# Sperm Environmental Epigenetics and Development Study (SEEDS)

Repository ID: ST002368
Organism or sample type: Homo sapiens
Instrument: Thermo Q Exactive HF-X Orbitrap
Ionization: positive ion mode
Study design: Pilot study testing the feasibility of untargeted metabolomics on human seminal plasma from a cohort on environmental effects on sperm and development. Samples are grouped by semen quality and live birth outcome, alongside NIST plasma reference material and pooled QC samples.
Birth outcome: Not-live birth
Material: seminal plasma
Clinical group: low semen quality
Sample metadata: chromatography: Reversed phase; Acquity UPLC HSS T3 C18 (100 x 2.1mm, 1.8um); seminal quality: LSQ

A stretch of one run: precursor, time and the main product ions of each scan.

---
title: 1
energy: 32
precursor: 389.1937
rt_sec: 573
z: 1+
masses: [375.175,371.158,357.168,345.160,343.158,339.154,319.156,317.318,302.791,301.146,291.815,263.094,239.057,221.050,219.069,184.002,181.017,159.023,70.948,56.965,50.956]
heights: [100,43,16,8,5,8,13,5,5,6,4,9,9,6,6,4,6,5,5,7,5]

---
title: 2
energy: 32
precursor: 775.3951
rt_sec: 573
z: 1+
masses: [407.276,407.174,401.907,389.164,371.155,265.074,263.095,221.053,110.071]
heights: [2,100,2,17,8,2,2,2,2]

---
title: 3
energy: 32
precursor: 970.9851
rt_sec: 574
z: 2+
masses: [1276.615,1275.662,1235.644,1176.595,1064.478,1063.485,950.410,878.479,766.387,765.390,667.324,666.322,649.288,560.274,520.251,503.254,486.229,477.236,389.209,376.187,358.165,278.115,261.119,249.123,245.078,244.092,243.146,230.115,229.119,227.068,226.122,209.094,201.124,185.091,147.076,136.076]
heights: [10,18,11,21,11,20,12,21,16,41,28,100,24,17,13,43,14,12,27,17,13,11,19,11,14,22,25,11,40,12,21,14,90,14,12,26]

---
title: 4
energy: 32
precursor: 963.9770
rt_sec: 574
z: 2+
masses: [1262.630,1261.636,1235.623,1162.565,1049.484,936.398,878.477,849.926,766.391,765.388,748.362,667.321,666.321,649.297,546.262,520.254,503.255,486.227,406.209,389.213,376.187,358.165,278.114,261.119,245.077,244.092,243.146,230.116,229.118,227.068,226.122,209.092,208.108,201.123,147.077,136.076]
heights: [10,18,10,18,16,10,19,9,10,36,9,24,91,21,9,13,44,13,10,33,17,16,9,22,16,23,23,9,44,12,21,13,10,100,12,26]

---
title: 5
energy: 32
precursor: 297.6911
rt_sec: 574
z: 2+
masses: [465.331,300.063,283.031,281.050,280.178,279.174,261.161,253.158,251.181,239.144,237.164,235.147,225.164,223.111,215.106,213.126,201.129,199.112,197.134,197.095,195.117,185.096,183.117,181.100,171.117,169.101,157.101,155.085,145.101,143.085,131.086,130.050,95.084,93.070,84.045,81.070]
heights: [36,34,15,39,18,100,20,19,16,14,22,14,16,18,13,43,18,22,13,13,27,20,17,18,15,25,16,15,15,13,16,17,12,13,44,14]

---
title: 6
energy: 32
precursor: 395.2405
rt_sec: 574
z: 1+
masses: [395.246,377.245,377.166,375.179,359.163,178.985]
heights: [100,4,7,7,5,3]

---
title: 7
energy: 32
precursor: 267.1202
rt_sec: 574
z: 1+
masses: [258.158,74.065,67.054]
heights: [100,81,74]

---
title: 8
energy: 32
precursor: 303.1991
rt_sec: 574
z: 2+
masses: [404.318,303.200,288.926,280.698,280.196,280.140,279.690,274.852,271.190,270.917,257.695,257.194,257.132,256.688,248.687,248.189,242.927,239.681,239.185,236.171,234.192,229.165,222.160,220.659,220.157,214.157,206.162,201.883,160.956,130.366,110.072,109.064,69.070,68.993,50.027]
heights: [2,74,7,28,100,1,5,2,2,4,20,62,3,2,3,12,1,2,4,2,2,3,2,2,3,3,3,1,1,1,12,2,2,1,1]

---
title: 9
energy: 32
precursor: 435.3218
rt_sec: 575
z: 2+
masses: [522.971,435.328,426.815,426.316,425.815,417.809,417.308,417.195,416.806,408.804,408.304,397.877,133.879,129.140,112.112,84.081,81.070,66.215]
heights: [7,100,29,57,31,18,39,8,14,18,12,8,7,17,51,28,10,6]

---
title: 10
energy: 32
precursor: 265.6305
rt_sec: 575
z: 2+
masses: [516.792,251.927,251.005,247.170,237.908,232.996,232.925,221.997,220.997,219.900,202.987,109.101,95.086,94.429,84.960,81.071,67.055,61.985]
heights: [14,37,24,36,100,30,16,14,50,45,47,34,28,13,43,16,14,12]

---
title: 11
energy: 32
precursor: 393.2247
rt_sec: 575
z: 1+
masses: [393.225,375.214]
heights: [100,3]

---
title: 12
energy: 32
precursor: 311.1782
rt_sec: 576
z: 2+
masses: [529.401,296.916,293.165,284.877,279.665,279.175,273.224,270.660,264.875,256.660,247.656,237.113,236.883,222.087,218.870,208.883,190.875,181.085,178.098,176.987,176.085,159.117,156.077,146.975,137.058,130.050,123.042,121.063,110.072,84.045]
heights: [13,65,22,33,56,16,16,25,27,100,19,42,16,19,29,31,17,42,52,20,14,17,79,23,25,32,69,13,46,25]

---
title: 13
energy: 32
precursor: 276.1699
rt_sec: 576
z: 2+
masses: [403.208,267.164,261.897,258.665,258.158,244.163,235.158,218.867,208.884,190.874,169.316,148.119,84.960,84.081]
heights: [59,62,23,18,100,25,33,24,31,20,13,14,24,27]

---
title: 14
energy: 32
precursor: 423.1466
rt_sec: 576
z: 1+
masses: [405.143,387.132]
heights: [100,58]

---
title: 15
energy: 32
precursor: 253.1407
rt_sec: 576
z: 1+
masses: [253.138,238.945,224.930,208.978,195.099,161.929,123.041,120.082,84.960,82.010,72.937]
heights: [100,25,12,8,11,7,12,11,44,7,7]

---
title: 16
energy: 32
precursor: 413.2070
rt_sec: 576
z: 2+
masses: [803.413,745.410,413.207,395.177,388.935,384.205,301.141,189.016,187.383,171.006,167.961,124.794,120.616,103.309,91.054]
heights: [5,6,100,6,2,2,18,3,2,2,2,2,2,2,2]

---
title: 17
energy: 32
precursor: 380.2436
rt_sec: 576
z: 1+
masses: [334.239,153.110,152.108,131.085,111.860,99.080]
heights: [94,63,62,100,44,61]

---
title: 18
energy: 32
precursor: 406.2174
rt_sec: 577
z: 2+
masses: [790.450,789.445,406.218,101.562,101.546]
heights: [2,6,100,1,1]

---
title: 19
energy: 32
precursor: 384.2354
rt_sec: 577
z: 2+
masses: [763.596,221.140,177.113,168.109,155.100,146.095,133.086,131.070,124.082,102.068,90.062,90.045,89.060,87.044,80.054,73.029,58.042]
heights: [3,5,23,3,8,8,57,3,13,23,3,3,100,8,20,21,4]

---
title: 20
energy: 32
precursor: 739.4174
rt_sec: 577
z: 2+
masses: [1278.714,1277.695,1274.689,1046.608,1043.622,915.543,846.488,802.484,739.420,673.432,639.865,639.358,595.846,545.333,371.227,363.165,333.181,315.169,288.156,276.135,270.147,240.136,235.110,214.157,207.112,204.135,201.123,197.129,186.124,173.129,165.103,147.113,130.087,129.102,128.107,120.081]
heights: [1,3,4,2,2,3,1,3,100,1,2,6,2,2,1,3,4,5,3,3,4,3,3,2,9,10,8,2,2,30,2,2,3,12,2,10]

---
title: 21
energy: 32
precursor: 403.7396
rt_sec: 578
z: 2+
masses: [657.366,616.792,613.341,569.312,525.287,481.257,395.218,385.203,381.191,371.175,321.120,302.781,262.126,233.071,232.128,221.573,221.139,218.101,215.887,210.116,203.501,201.545,196.089,189.045,188.104,177.112,166.090,156.460,144.077,140.570,133.086,89.060,70.065,67.016]
heights: [27,8,33,33,23,9,9,18,13,13,8,8,12,16,8,8,10,9,8,13,7,7,8,9,30,35,26,7,32,7,53,100,10,7]

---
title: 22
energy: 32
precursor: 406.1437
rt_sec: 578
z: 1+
masses: [406.218]
heights: [100]

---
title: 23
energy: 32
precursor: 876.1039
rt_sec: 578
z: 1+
masses: [300.271,247.768,110.072,86.097,69.056]
heights: [49,57,78,100,47]

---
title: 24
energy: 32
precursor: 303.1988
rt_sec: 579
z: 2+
masses: [337.806,289.921,288.927,274.851,272.257,270.918,260.937,256.843,242.926,216.878,124.565,109.102,99.079,78.161]
heights: [18,19,100,40,20,66,20,25,31,23,16,27,20,19]

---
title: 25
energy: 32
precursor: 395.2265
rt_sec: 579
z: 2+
masses: [657.361,613.343,569.318,525.289,481.265,431.950,395.232,300.618,210.114,209.522,199.320,188.104,177.114,166.091,144.078,133.085,89.060,67.016]
heights: [21,41,39,26,15,8,34,9,11,10,8,14,29,34,31,56,100,12]

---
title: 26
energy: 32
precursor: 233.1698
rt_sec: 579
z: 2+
masses: [365.242,321.252,246.163,236.165,220.999,219.022,215.161,205.011,202.986,201.046,191.058,189.017,187.002,183.125,183.034,175.002,174.622,174.152,174.120,173.048,173.015,171.008,160.122,156.991,155.038,127.007,115.006,100.991,99.081,86.097,84.960,84.081,83.085,68.497,56.965,55.055]
heights: [10,7,2,5,3,41,7,20,3,100,14,10,7,4,7,3,7,3,33,66,4,6,5,2,24,2,2,6,9,3,14,8,15,2,2,8]

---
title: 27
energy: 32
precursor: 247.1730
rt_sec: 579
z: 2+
masses: [349.259,302.772,290.210,250.935,233.038,232.971,232.926,229.164,219.025,218.956,215.030,214.960,214.917,204.934,203.035,201.016,200.946,197.632,197.129,188.625,188.123,186.927,184.912,183.913,174.126,166.130,158.928,114.103,97.075,91.664,84.959,83.086,72.518,56.098,55.055]
heights: [33,10,45,12,13,10,47,12,23,24,13,14,20,19,10,11,23,10,57,25,100,16,43,24,42,10,20,68,11,9,31,73,8,8,39]

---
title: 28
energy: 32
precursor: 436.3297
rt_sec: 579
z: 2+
masses: [588.499,543.815,436.334,427.826,427.324,426.815,419.310,418.817,418.318,417.815,410.308,409.806,409.312,401.306,400.801,400.307,392.290,391.795,382.790,203.223,172.181,129.139,116.093,113.116,112.112,103.124,99.080,98.096,84.081,81.070,78.335,72.081,70.066]
heights: [3,3,74,43,100,11,5,30,40,3,7,22,15,5,16,10,6,12,5,10,5,15,2,3,65,4,4,10,34,8,3,4,2]

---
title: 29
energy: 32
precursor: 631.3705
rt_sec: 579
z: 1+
masses: [631.372,613.352,574.344,528.338,405.211,295.249,286.183,86.096,84.081]
heights: [100,9,8,5,14,4,4,5,6]

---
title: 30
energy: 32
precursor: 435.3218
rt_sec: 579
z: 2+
masses: [598.707,427.325,426.821,426.316,425.809,417.805,417.317,406.209,386.040,303.356,302.797,170.930,129.139,119.259,112.112,102.400,99.080,84.081]
heights: [15,33,39,100,27,21,31,15,14,13,23,13,21,12,69,10,15,43]

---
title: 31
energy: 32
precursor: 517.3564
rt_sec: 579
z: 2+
masses: [744.733,508.858,508.349,499.842,499.336,490.343,448.326,280.365,176.091,175.938,144.327,129.139,112.112,98.096,86.096,84.081]
heights: [28,48,72,32,100,36,37,26,62,25,26,37,80,49,28,60]

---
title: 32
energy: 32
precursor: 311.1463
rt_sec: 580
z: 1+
masses: [311.149,296.917,284.883,252.888,237.109,236.880,225.044,218.870,217.173,208.884,202.873,190.874,176.985,149.960,146.975,123.042,96.937,95.084,84.960,80.947]
heights: [100,87,55,24,36,34,39,52,35,57,27,45,52,22,47,48,47,22,32,23]

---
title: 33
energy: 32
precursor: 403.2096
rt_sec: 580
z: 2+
masses: [741.439,576.396,463.316,385.197,371.166,367.191,349.188,339.200,338.210,321.180,315.200,297.187,231.100,203.103,183.115,140.071,120.619,113.965,97.438,86.096,84.045,74.060]
heights: [27,100,28,97,62,45,25,44,24,26,26,49,34,70,20,29,21,22,21,28,28,75]

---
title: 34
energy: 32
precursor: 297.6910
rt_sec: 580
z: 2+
masses: [466.332,465.334,420.313,419.330,402.298,336.256,300.135,300.063,297.693,289.681,289.180,285.049,284.027,283.914,283.031,282.056,281.114,281.052,279.169,266.995,266.173,265.023,261.142,259.141,253.864,243.174,234.167,225.045,203.865,185.095,133.066,130.049,85.029,84.960,84.045,73.047]
heights: [11,49,10,8,12,7,10,100,31,9,30,11,25,15,87,24,8,79,13,12,16,24,15,12,28,6,7,6,8,7,7,26,7,9,72,15]

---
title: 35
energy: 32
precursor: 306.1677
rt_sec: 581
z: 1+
masses: [306.167,291.934,264.913,263.902,246.037,221.881,219.869,218.868,203.875,122.057,105.010,100.076]
heights: [100,4,4,3,3,4,9,5,3,3,2,64]

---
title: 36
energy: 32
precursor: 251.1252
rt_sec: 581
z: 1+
masses: [251.127,241.030,236.991,223.020,220.996,219.056,218.980,207.983,206.980,205.013,204.966,192.964,188.970,174.955,173.045,173.011,161.012,107.952,98.984,84.960,80.948]
heights: [100,5,43,6,5,6,31,5,72,6,6,5,43,6,6,17,10,4,10,6,6]

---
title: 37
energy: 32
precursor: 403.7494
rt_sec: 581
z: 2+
masses: [577.394,576.399,403.747,385.198,371.156,367.191,357.209,349.183,339.197,338.206,327.162,321.186,315.197,302.794,298.187,297.186,279.173,277.109,231.098,216.938,213.090,211.111,203.104,199.114,185.094,169.102,167.084,157.102,145.067,140.070,95.085,93.070,86.097,84.045,74.060,67.055]
heights: [19,100,27,99,41,52,31,26,30,25,15,29,27,17,18,48,31,28,35,15,18,17,62,26,30,21,19,20,17,19,17,18,34,36,71,15]

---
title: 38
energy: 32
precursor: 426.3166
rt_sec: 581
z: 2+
masses: [426.322,320.857,112.112,84.080,81.467]
heights: [100,44,60,57,42]

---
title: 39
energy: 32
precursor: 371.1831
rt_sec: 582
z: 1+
masses: [202.874,199.024,195.135,144.092]
heights: [8,10,100,7]

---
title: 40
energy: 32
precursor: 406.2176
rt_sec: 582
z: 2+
masses: [745.139,388.280,148.862,148.657,89.059]
heights: [98,100,77,88,100]
